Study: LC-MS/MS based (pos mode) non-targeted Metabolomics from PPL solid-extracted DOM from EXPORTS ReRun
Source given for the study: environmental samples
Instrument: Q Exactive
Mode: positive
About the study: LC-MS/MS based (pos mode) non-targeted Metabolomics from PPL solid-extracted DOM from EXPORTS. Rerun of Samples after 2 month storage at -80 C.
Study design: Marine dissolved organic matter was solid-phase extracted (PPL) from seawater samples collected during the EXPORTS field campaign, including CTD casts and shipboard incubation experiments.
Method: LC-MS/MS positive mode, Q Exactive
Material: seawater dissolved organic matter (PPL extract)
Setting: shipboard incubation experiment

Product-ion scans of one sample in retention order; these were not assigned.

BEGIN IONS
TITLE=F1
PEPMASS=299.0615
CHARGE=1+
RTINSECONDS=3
51.0037 117
73.0472 162
220.2324 438
268.9965 288
285.0295 827
299.0623 999
END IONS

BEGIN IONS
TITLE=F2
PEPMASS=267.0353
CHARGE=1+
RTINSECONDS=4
73.0474 999
87.0898 86
91.0578 896
225.1528 126
226.0445 93
227.0215 131
229.0014 358
252.9830 261
260.9190 105
265.0186 259
267.0327 281
END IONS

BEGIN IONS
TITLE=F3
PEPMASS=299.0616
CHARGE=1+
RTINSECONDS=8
62.9769 138
73.0475 233
111.1412 144
151.1609 145
220.2317 718
268.9946 446
285.0277 999
299.0598 853
END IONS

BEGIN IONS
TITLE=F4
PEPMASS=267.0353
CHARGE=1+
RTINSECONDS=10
71.0219 89
73.0475 841
91.0578 999
197.1120 83
222.8679 270
225.0414 93
227.0206 142
229.0015 266
247.0115 113
251.0026 115
252.9828 241
265.0203 111
267.0318 206
END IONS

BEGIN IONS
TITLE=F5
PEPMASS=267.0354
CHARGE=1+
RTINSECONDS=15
53.9262 103
73.0474 937
91.0578 999
225.0264 177
227.0203 121
229.0013 189
252.9836 288
265.0200 195
267.0320 238
END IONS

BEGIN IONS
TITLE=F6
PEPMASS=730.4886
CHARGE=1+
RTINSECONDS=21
74.0970 999
116.9544 21
135.1483 21
147.1852 125
183.1623 832
185.1596 156
216.9812 130
217.0080 54
236.8660 21
292.2290 41
294.2242 24
303.3267 39
401.1212 20
401.2921 27
END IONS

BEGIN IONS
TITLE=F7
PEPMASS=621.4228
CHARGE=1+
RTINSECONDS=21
74.0970 999
147.1854 93
183.1623 649
185.1588 150
217.2157 70
217.2427 102
243.9497 23
303.3451 22
END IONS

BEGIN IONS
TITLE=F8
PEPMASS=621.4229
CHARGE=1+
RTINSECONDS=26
74.0970 999
147.1859 111
183.1624 454
185.1594 109
303.3440 34
600.0636 29
END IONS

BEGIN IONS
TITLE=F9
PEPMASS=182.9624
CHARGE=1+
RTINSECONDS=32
68.9827 22
86.9932 27
98.9781 71
105.0037 24
113.9638 47
116.9885 186
126.9727 40
134.9989 558
144.9832 127
153.0094 334
160.0818 41
162.9937 999
172.9780 101
END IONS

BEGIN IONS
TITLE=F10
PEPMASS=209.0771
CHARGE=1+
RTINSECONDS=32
140.0557 59
158.0662 486
162.9938 258
168.0503 59
176.0768 322
180.9600 25
186.0108 36
186.0611 999
204.0717 250
209.0771 26
END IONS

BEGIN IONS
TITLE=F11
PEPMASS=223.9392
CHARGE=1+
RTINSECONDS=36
68.9826 91
82.0142 83
86.9930 103
105.0034 86
110.0089 94
128.0195 630
130.0170 121
146.0297 202
190.9885 120
200.9233 999
218.9341 668
218.9841 264
220.9948 112
223.9390 210
END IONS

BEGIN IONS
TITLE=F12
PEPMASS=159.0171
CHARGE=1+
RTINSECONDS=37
58.9540 130
99.9803 211
117.9907 804
136.0011 999
141.0063 23
154.0115 97
159.0170 50
END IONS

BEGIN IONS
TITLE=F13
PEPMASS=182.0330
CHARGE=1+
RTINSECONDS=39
58.9540 108
99.9803 206
102.0216 25
117.9907 820
136.0010 999
141.0063 51
159.0170 105
END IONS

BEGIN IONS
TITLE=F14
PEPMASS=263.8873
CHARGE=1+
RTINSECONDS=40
62.0475 21
64.0164 999
80.9485 112
82.9455 33
146.0297 51
147.0321 37
173.1821 20
244.9478 30
258.8813 69
END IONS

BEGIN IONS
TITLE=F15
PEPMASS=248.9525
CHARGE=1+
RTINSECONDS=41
80.9484 86
86.9932 61
96.9222 185
110.0090 83
128.0193 525
130.0166 310
146.0297 130
148.0271 72
202.9204 999
211.9527 110
220.9311 727
225.9365 427
238.9410 65
243.9472 210
END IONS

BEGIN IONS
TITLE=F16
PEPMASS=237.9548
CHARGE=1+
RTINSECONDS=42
80.9484 616
82.9454 588
110.0089 81
117.9903 102
118.9919 90
128.0194 502
130.0166 85
136.0009 100
137.0022 117
146.0298 121
200.9231 999
218.9337 729
223.9393 241
232.9196 94
END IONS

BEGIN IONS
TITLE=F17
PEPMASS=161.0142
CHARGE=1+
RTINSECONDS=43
60.9512 121
101.9775 179
119.9878 739
137.9982 999
143.0038 21
156.0088 79
161.0145 52
END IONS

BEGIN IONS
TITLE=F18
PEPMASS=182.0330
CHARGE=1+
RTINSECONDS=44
58.9540 108
84.0118 111
99.9802 180
100.0246 147
102.0223 363
117.9907 778
118.0348 89
120.0326 194
130.9823 42
136.0010 999
141.0065 47
159.0144 254
163.9375 62
176.9736 35
END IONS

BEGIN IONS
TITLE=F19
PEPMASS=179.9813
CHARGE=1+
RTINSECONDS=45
82.0143 329
100.0247 999
118.0352 502
156.9649 32
174.9756 56
179.9811 305
END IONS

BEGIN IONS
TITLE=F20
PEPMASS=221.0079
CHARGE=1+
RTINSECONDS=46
64.0161 45
73.0474 52
80.9483 106
82.0143 153
91.0580 87
100.0248 445
118.0352 224
126.8955 38
136.0450 59
179.9812 520
197.9917 999
202.9964 40
216.0024 77
221.0078 32
END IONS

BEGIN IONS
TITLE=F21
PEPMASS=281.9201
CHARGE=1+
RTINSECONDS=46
64.0164 999
80.9485 110
82.9453 62
88.0988 35
164.9213 49
201.9299 89
226.8217 41
258.8838 44
267.9975 32
END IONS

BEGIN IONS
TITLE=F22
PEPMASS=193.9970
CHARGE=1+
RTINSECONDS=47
72.9377 48
74.0971 93
82.0143 375
91.0242 70
96.9956 118
100.0248 999
113.9641 87
118.0351 523
131.9740 73
170.9804 53
176.1093 47
179.9811 495
181.9965 43
188.9916 119
END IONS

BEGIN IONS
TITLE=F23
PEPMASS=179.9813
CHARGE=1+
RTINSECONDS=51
82.0143 308
100.0247 999
118.0351 493
134.0964 25
156.9655 22
162.0906 59
174.9761 62
179.9811 306
END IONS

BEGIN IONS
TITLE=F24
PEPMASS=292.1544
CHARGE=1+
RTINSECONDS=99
74.0968 28
93.0702 19
126.0545 23
131.0854 16
151.0869 21
202.0860 17
224.8434 21
232.1329 18
246.0765 18
246.1503 17
274.1121 21
274.1464 29
275.1388 18
292.1574 999
END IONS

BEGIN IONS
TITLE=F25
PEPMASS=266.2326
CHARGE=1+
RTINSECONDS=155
57.0706 77
74.0971 999
162.0913 22
174.0915 35
178.0856 20
192.1021 25
204.1022 22
206.0812 25
206.1180 42
216.1012 23
220.0958 62
234.1125 269
248.0902 62
248.1274 59
END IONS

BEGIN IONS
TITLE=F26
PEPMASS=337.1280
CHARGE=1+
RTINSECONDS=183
138.0920 742
157.1012 577
159.0804 606
173.0963 569
175.0749 639
185.0965 576
203.1059 498
217.0858 539
227.1064 515
231.1022 646
245.1142 604
273.1134 631
291.1255 730
319.1232 999
END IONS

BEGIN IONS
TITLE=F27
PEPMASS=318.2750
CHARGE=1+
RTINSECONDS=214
57.0706 26
74.0970 310
156.1384 139
184.1332 999
END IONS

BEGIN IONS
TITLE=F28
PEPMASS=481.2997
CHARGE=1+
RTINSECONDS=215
74.0970 34
217.9334 20
376.2199 28
417.2470 459
449.2731 791
481.3001 999
END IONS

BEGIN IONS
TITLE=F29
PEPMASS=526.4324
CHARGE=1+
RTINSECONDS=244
83.0860 36
100.1125 392
128.0708 35
139.0867 44
182.1540 100
209.1649 323
210.1488 326
226.1914 118
227.1759 20
228.1595 28
326.2800 68
336.2280 107
435.3328 350
453.3434 999
END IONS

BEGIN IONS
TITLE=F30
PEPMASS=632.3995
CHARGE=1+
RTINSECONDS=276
60.0052 38
74.0969 149
80.0668 44
80.0719 40
171.0103 45
223.9238 91
249.1575 49
278.7988 45
334.3047 45
377.2031 114
403.1394 39
406.2313 444
475.3246 961
632.4003 999
END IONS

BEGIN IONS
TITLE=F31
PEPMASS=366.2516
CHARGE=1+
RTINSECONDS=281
57.0705 37
74.0970 414
122.0733 36
204.1149 251
232.1097 999
END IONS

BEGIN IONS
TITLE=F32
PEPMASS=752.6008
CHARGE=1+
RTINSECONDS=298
100.1125 399
111.0446 45
128.0708 50
182.1540 120
209.1649 354
210.1489 413
226.1918 65
228.1596 50
326.2794 77
336.2280 91
435.3322 60
452.3603 63
661.5018 203
679.5117 999
END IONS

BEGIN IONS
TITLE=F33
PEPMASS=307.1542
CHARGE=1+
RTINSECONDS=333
119.0855 166
133.1014 160
145.1009 145
159.1167 248
173.0967 210
173.1322 202
177.0904 163
187.1116 200
201.1268 193
215.1430 153
243.1375 296
261.1482 238
289.1431 152
307.1515 999
END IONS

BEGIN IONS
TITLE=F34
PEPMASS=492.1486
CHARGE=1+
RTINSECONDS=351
57.0706 107
74.0970 999
104.8687 21
303.3250 25
322.0302 22
330.0125 37
358.0076 151
END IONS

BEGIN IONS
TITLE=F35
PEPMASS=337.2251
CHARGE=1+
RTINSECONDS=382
57.0706 104
69.0705 33
74.0970 999
111.0443 26
122.0733 27
135.0808 25
173.0967 25
204.1152 111
232.1098 225
245.1546 29
259.1336 26
264.1360 54
273.1497 28
319.1568 28
END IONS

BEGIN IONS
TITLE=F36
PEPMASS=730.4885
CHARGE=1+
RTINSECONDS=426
57.0707 43
74.0970 999
147.1853 89
150.1811 36
183.1623 737
185.1584 161
225.0512 38
292.2248 42
397.9087 35
END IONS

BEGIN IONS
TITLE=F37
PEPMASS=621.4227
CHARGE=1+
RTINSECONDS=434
73.1072 28
74.0970 999
75.1005 33
77.9402 34
147.1854 95
154.0181 28
183.1620 451
185.1590 122
END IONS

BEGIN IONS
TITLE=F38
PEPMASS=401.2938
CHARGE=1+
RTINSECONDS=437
74.0970 999
93.0699 41
95.0856 40
105.0703 39
145.1000 43
157.1014 39
171.1166 45
183.1171 40
183.1621 123
217.8994 209
239.1461 40
303.3307 42
313.1776 42
383.1846 50
END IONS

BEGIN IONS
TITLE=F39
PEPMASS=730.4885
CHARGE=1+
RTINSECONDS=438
74.0970 999
147.1857 131
183.1622 702
185.1590 132
223.9263 77
292.2289 38
296.2860 35
359.3130 36
504.6710 35
END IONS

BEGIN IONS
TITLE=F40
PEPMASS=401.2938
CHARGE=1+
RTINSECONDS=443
57.0707 34
69.0340 40
74.0970 999
105.0697 30
121.1013 36
131.0855 33
147.1855 30
169.1019 31
183.1626 112
187.1107 31
199.1138 35
211.1127 30
303.3369 45
337.1790 62
END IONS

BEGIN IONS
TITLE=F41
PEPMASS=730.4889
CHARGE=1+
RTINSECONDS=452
57.0706 32
67.0479 28
74.0971 999
147.1850 130
183.1621 661
185.1601 164
217.0361 296
292.2294 49
303.3203 57
303.3524 31
END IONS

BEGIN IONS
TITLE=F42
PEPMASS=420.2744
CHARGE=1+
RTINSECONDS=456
57.0705 121
74.0970 999
83.0427 20
113.0569 20
218.0252 142
303.3336 31
366.0695 22
END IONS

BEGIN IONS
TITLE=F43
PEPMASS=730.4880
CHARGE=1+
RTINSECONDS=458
53.0567 30
54.9049 30
74.0970 999
80.9495 33
147.1854 118
183.1622 749
185.1584 135
218.9260 128
218.9518 51
292.2276 56
308.8585 29
401.2897 34
END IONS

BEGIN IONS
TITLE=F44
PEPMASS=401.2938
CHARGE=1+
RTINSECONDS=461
57.0702 29
74.0970 999
95.0861 33
131.0861 34
143.0858 29
145.1009 31
147.1841 35
159.1173 32
169.1012 32
183.1619 94
197.1306 31
217.8781 183
281.1190 36
303.3323 50
END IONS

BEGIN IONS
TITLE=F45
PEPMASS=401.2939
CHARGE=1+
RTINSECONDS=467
57.0704 28
74.0970 999
81.0705 31
93.0707 37
95.0855 28
123.0812 31
147.1855 27
149.0957 29
161.0962 27
183.1158 33
183.1625 104
213.1278 32
217.8747 155
303.3114 28
END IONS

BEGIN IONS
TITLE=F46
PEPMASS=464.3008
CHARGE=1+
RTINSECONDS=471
57.0707 107
74.0970 999
218.2280 23
218.2487 116
257.1151 29
END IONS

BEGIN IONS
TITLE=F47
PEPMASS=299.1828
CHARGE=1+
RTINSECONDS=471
93.0697 77
95.0860 106
133.1006 96
149.9408 117
157.1013 81
169.1004 80
171.1162 79
183.1164 80
225.1633 116
235.1484 80
239.1418 157
253.1235 89
253.1569 107
299.1854 999
END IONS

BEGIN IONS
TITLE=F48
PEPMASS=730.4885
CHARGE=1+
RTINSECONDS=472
57.0705 29
74.0970 999
84.0203 22
147.1858 111
174.9642 24
183.1625 764
184.1664 27
185.1589 129
214.2558 27
217.9841 153
292.2287 32
303.3375 37
403.2887 30
END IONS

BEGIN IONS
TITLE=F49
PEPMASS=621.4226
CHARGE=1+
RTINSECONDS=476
74.0970 999
75.1006 36
147.1851 63
183.1624 341
185.1584 154
214.7832 28
219.1466 53
219.1711 79
303.3290 43
340.2530 35
END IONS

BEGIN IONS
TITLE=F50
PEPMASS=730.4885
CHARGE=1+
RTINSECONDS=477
74.0970 999
147.1855 131
183.1622 687
185.1592 130
218.0662 64
218.0917 54
292.2280 44
303.3164 23
403.2902 23
END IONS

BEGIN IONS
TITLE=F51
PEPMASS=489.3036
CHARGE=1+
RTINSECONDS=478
74.0970 384
157.1007 45
173.0958 56
196.0376 41
303.3233 84
449.7381 41
489.3044 999
END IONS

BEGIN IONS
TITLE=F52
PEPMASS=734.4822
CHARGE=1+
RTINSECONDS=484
57.0708 59
74.0970 999
147.1852 92
183.1625 390
185.1592 326
433.3878 68
END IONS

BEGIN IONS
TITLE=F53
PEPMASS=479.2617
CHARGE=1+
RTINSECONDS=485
67.0661 40
74.0971 490
75.1000 47
188.9483 51
219.8639 178
227.1080 57
303.3342 47
342.1043 54
421.2530 63
479.2618 999
END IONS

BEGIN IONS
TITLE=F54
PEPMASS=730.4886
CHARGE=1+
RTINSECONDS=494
52.0307 22
57.0704 26
74.0971 999
147.1858 144
183.1624 851
185.1595 155
223.1268 46
292.2264 42
516.9341 27
END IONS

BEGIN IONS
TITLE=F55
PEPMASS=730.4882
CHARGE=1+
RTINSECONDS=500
74.0970 999
107.9956 22
147.1855 104
183.1621 707
184.1662 29
185.1591 131
191.2128 31
253.0143 22
292.2291 23
294.2243 31
359.6888 24
401.2892 22
403.2871 31
639.5896 22
END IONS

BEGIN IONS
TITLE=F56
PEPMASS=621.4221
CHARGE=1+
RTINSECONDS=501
57.0704 24
74.0970 999
114.9066 21
147.1855 79
183.1624 446
185.1586 104
303.3221 33
410.1418 21
438.2181 26
499.9938 22
621.4184 347
END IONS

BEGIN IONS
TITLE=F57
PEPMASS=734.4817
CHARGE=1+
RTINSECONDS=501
74.0970 999
130.0092 50
147.1860 78
183.1620 403
185.1591 418
END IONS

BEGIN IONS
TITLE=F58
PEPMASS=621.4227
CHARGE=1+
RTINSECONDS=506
57.0706 23
74.0970 999
147.1854 95
157.0606 23
183.1623 424
185.1591 107
218.2721 40
220.9776 22
341.2691 20
426.0295 22
611.9688 21
621.4181 54
END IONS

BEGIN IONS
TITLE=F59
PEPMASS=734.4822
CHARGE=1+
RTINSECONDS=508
74.0970 999
123.0818 36
134.0012 36
147.1857 87
183.1619 343
185.1596 268
219.8385 43
219.8568 191
222.1985 44
270.0930 42
294.2252 47
375.2360 44
624.1894 40
END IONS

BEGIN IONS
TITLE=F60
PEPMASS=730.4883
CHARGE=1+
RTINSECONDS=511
57.0705 23
74.0971 999
147.1856 112
183.1623 841
185.1592 161
186.1714 20
218.0020 152
292.2272 49
403.2905 36
END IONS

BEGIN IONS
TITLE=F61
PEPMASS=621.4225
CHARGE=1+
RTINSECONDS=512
57.0705 33
74.0970 999
104.9874 20
147.1855 102
183.1624 444
185.1587 87
230.9064 24
315.9471 20
405.7327 20
411.2186 24
621.4144 57
END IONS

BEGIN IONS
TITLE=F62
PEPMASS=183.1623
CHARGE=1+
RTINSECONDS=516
56.9429 130
57.0706 73
72.9378 208
74.0970 514
90.9482 111
97.9693 88
102.9485 56
113.9640 999
131.9743 478
132.9586 73
141.9585 113
155.9747 166
159.9692 250
177.9563 72
END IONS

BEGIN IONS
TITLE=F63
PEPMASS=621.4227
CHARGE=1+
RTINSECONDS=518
57.0707 24
70.0363 21
74.0970 999
115.9476 21
147.1855 90
183.1622 468
185.1597 107
217.8782 49
217.9032 122
303.3216 41
408.3003 21
END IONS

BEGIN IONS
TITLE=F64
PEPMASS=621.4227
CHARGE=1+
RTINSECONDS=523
57.0706 25
74.0971 999
89.9028 28
107.9229 25
147.1854 80
183.1624 374
185.1590 92
219.9883 111
END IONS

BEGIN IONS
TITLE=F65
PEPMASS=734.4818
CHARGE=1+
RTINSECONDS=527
74.0971 999
97.9646 43
147.1857 121
161.8631 42
183.1623 384
185.1594 398
199.1282 54
217.8818 92
217.9080 240
303.3231 63
502.6946 44
703.1643 46
END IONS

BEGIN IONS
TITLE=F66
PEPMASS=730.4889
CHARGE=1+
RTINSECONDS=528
74.0970 999
88.9046 22
147.1856 142
159.9896 22
172.0450 21
183.1624 852
185.1597 172
218.1014 144
273.9499 24
292.2279 66
303.3456 32
401.2980 24
403.2959 35
END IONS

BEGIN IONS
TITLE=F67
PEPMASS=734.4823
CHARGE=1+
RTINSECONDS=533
52.9260 43
56.0771 40
74.0970 999
75.1000 47
147.1858 121
183.1622 515
185.1597 387
303.3270 72
415.4330 49
END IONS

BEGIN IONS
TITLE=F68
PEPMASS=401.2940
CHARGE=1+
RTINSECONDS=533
57.0706 37
74.0970 999
87.9585 20
100.1069 26
145.1013 26
147.1863 36
158.9803 22
183.1624 105
217.8845 156
231.8661 25
END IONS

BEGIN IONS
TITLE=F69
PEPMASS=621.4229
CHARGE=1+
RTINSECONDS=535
74.0970 999
147.1849 83
183.1622 482
185.1591 118
END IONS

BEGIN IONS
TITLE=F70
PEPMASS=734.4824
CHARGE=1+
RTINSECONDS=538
74.0970 999
107.9712 45
147.1860 99
183.1621 421
184.8996 42
185.1593 393
272.0737 48
END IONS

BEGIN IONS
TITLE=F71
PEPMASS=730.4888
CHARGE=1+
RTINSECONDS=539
74.0970 999
93.0885 21
147.1861 119
183.1622 834
185.1596 143
217.9713 111
292.2286 35
303.3307 34
403.2886 32
END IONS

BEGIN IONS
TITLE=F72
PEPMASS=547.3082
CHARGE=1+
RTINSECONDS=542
57.0705 32
74.0971 371
122.0729 30
141.0003 40
184.0426 104
204.1154 240
220.9722 28
220.9973 34
226.0882 72
232.1098 999
232.1369 30
END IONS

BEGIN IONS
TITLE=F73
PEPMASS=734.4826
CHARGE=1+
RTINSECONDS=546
74.0971 999
147.1854 93
183.1622 397
185.1596 372
289.8446 49
586.8333 52
596.9111 52
END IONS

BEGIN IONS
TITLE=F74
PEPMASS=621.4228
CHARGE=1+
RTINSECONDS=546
74.0970 999
147.1855 99
183.1622 542
185.1601 112
208.7952 21
257.3117 23
392.9622 21
END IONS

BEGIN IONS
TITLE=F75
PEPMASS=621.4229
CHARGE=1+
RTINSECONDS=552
57.0705 34
74.0970 999
147.1858 90
183.1624 519
185.1596 130
303.3400 42
END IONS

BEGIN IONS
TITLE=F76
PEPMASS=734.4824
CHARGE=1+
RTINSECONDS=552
74.0970 999
147.1857 117
183.1628 433
185.1591 344
303.3382 52
431.7872 57
686.0026 52
END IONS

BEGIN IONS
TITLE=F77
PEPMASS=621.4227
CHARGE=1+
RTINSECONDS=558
74.0970 999
147.1851 96
183.1621 476
185.1597 127
216.9103 21
260.8149 22
END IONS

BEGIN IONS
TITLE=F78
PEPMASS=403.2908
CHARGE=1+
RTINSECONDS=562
57.0705 39
74.0970 999
95.0857 45
147.0806 28
147.1859 37
183.1622 59
185.1585 28
200.1269 47
283.2621 64
284.2661 176
331.0581 34
375.1696 111
385.1951 31
398.1855 106
END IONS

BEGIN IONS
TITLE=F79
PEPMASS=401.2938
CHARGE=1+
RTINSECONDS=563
57.0705 36
74.0970 999
80.9482 28
107.0862 30
147.1860 38
183.1623 113
217.0094 172
217.0358 98
303.3214 64
343.1317 67
401.2879 54
END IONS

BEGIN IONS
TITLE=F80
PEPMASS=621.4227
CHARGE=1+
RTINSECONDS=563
57.0705 33
74.0970 999
147.1853 92
183.1622 476
185.1589 138
223.8999 22
223.9215 36
498.1116 22
END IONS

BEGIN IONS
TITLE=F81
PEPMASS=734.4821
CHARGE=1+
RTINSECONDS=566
74.0970 999
83.9276 48
98.9010 43
147.1855 132
173.0519 56
183.1626 439
185.1590 407
205.7874 54
303.3297 77
403.2904 52
END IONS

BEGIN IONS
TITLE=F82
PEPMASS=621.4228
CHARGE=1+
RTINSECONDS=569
57.0708 43
74.0970 999
141.8736 22
147.1855 85
181.1460 22
183.1626 412
184.9855 22
185.1603 108
218.9040 24
360.2758 24
603.8463 24
END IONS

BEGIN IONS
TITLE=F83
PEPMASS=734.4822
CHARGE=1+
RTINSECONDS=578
74.0970 999
147.1855 145
183.1627 374
185.1596 343
632.3173 47
END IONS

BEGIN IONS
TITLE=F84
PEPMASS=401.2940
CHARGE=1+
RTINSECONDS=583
57.0705 51
67.0819 23
72.8850 23
74.0970 999
75.1002 32
109.9057 24
166.0960 25
180.2310 25
183.1630 122
224.8029 41
244.8453 24
343.1317 55
END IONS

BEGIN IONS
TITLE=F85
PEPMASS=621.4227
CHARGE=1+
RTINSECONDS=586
57.0706 28
74.0970 999
147.1856 126
183.1623 486
185.1592 131
450.7136 21
END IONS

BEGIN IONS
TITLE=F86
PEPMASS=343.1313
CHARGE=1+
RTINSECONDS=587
74.0969 62
81.0699 62
86.0361 50
95.0859 107
105.0339 91
105.0705 62
121.1012 70
145.1010 71
183.1168 81
199.1114 67
222.1383 60
269.1557 78
343.1309 999
END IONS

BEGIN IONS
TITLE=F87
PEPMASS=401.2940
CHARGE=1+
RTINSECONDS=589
59.8927 26
74.0970 999
80.9483 74
99.0446 25
119.0856 35
147.8600 30
183.1619 89
287.0939 28
303.3539 33
343.1309 264
END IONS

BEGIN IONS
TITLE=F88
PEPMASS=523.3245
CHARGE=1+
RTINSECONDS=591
50.9481 27
74.0969 136
75.1003 41
75.8827 28
81.9772 29
220.8579 104
523.3254 999
END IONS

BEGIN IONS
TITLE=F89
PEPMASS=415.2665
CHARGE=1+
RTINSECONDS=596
74.0968 124
180.9911 31
221.7572 111
357.2605 91
375.1653 78
415.2645 999
END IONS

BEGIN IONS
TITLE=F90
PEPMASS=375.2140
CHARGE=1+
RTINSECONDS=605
50.9135 57
74.0969 98
80.9486 99
81.0699 69
107.0496 47
133.0647 106
223.9221 122
272.7544 49
375.2143 999
END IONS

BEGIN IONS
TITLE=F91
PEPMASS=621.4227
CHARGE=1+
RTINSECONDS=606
57.0707 30
74.0970 999
128.8756 23
147.1855 100
183.1622 528
185.1593 102
222.0131 21
303.3342 50
566.5211 32
END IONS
